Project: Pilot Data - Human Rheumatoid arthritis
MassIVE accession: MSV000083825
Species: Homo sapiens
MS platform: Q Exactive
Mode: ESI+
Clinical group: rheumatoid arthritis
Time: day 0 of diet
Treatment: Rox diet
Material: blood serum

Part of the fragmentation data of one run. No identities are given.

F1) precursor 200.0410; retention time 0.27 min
62.9822 / 4, 80.9482 / 2, 82.9451 / 3,
90.9768 / 1, 117.9876 / 2, 132.0034 / 1,
134.0964 / 1, 140.9951 / 16, 141.0160 / 2,
154.0358 / 1, 156.0787 / 18, 200.0410 / 100

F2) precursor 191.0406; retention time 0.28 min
62.9822 / 3, 173.0301 / 20, 191.0406 / 100

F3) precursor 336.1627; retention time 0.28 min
80.9481 / 51, 82.9452 / 35, 83.8784 / 3,
90.9769 / 12, 104.9925 / 29, 135.9571 / 2,
140.0682 / 11, 150.0146 / 3, 153.0642 / 2,
160.0349 / 38, 162.0505 / 100, 177.0615 / 5,
200.0413 / 6, 208.8932 / 3, 220.0672 / 12

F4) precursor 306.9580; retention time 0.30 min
80.9482 / 26, 132.0034 / 17, 132.9135 / 3,
132.9876 / 13, 135.0031 / 4, 165.9911 / 2,
173.0300 / 5, 187.9732 / 9, 191.0407 / 100,
191.0770 / 33, 197.9635 / 2, 219.9458 / 10

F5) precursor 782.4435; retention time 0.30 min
80.9482 / 100, 82.9452 / 30, 135.0028 / 7,
138.9067 / 11, 140.9037 / 6, 151.0013 / 2,
175.0222 / 2, 191.0402 / 3, 196.8654 / 27,
198.8626 / 28, 200.8597 / 9, 254.8238 / 26,
256.8214 / 41, 258.8176 / 12, 312.7817 / 3,
314.7814 / 6, 316.7773 / 3, 372.7412 / 5,
430.6994 / 4, 432.6937 / 6, 642.4977 / 3

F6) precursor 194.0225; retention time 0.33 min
58.0656 / 13, 115.0883 / 5, 134.0192 / 6,
135.0444 / 21, 136.0062 / 11, 136.0491 / 5,
147.1948 / 5, 194.0225 / 100

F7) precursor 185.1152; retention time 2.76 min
84.9599 / 86, 102.9702 / 18, 108.1398 / 6,
134.0131 / 10, 143.9965 / 9, 147.8264 / 6,
162.0080 / 20, 185.1149 / 100

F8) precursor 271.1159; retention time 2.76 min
108.0442 / 7, 156.0114 / 26, 206.9294 / 6,
224.2703 / 6, 224.9415 / 8, 271.1157 / 100

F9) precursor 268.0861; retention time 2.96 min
171.0331 / 5, 189.0434 / 5, 209.0485 / 4,
227.0593 / 41, 245.0701 / 100, 263.0807 / 55

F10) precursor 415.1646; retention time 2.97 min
76.8742 / 2, 227.0595 / 22, 245.0703 / 100,
263.0806 / 63, 415.1642 / 37

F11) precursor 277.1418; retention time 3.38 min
84.9600 / 22, 179.1679 / 5, 212.9461 / 39,
230.9573 / 39, 277.1413 / 100

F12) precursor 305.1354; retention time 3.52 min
71.0599 / 3, 219.0609 / 15, 237.0714 / 26,
299.7221 / 4, 305.1346 / 100

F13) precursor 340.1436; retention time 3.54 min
58.9349 / 3, 144.9865 / 4, 154.1931 / 3,
191.1880 / 4, 192.8742 / 4, 213.0436 / 18,
231.0540 / 39, 249.0654 / 14, 290.9925 / 4,
299.1168 / 34, 317.1273 / 100

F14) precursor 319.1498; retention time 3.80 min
121.8707 / 1, 176.8235 / 1, 176.9134 / 1,
206.9297 / 1, 215.0658 / 4, 223.0110 / 1,
223.0920 / 5, 224.9394 / 2, 233.0767 / 17,
249.0921 / 2, 251.0874 / 29, 317.1548 / 2,
319.1497 / 100

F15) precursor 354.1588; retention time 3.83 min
227.0592 / 16, 245.0699 / 35, 263.0805 / 16,
313.1323 / 46, 331.1431 / 100, 354.1573 / 3

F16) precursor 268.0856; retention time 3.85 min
171.0332 / 4, 189.0435 / 4, 209.0484 / 4,
227.0593 / 42, 245.0700 / 100, 263.0805 / 53,
268.0855 / 2

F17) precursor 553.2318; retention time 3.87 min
181.9766 / 2, 182.0951 / 2, 227.0592 / 3,
245.0699 / 15, 248.0644 / 2, 263.0816 / 10,
313.1325 / 33, 331.1434 / 100, 354.1559 / 3,
435.4853 / 2, 501.1497 / 3

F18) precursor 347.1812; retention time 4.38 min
77.0092 / 4, 85.0262 / 4, 204.7942 / 5,
213.9210 / 5, 243.0973 / 11, 251.1246 / 6,
261.1080 / 19, 279.1192 / 23, 342.2243 / 4,
347.1811 / 100

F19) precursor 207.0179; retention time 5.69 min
115.9642 / 100, 116.9721 / 4, 133.9747 / 45,
156.9908 / 6, 165.9911 / 8, 184.0016 / 22

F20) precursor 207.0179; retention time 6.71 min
115.9642 / 100, 116.9720 / 4, 133.9747 / 43,
156.9908 / 5, 165.9911 / 9, 184.0017 / 20

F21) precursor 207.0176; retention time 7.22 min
115.9642 / 100, 116.9720 / 5, 133.9747 / 44,
156.9908 / 5, 165.9911 / 8, 184.0017 / 19

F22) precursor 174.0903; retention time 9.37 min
65.0266 / 4, 92.0370 / 20, 106.0527 / 5,
133.0636 / 44, 147.0790 / 8, 174.0902 / 100

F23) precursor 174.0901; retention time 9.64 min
73.0332 / 3, 92.0370 / 15, 106.0527 / 4,
133.0635 / 36, 174.0902 / 100

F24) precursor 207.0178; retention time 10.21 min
115.9642 / 100, 116.9720 / 5, 124.0870 / 3,
133.9747 / 42, 156.9908 / 5, 165.1137 / 3,
165.9911 / 9, 184.0017 / 19
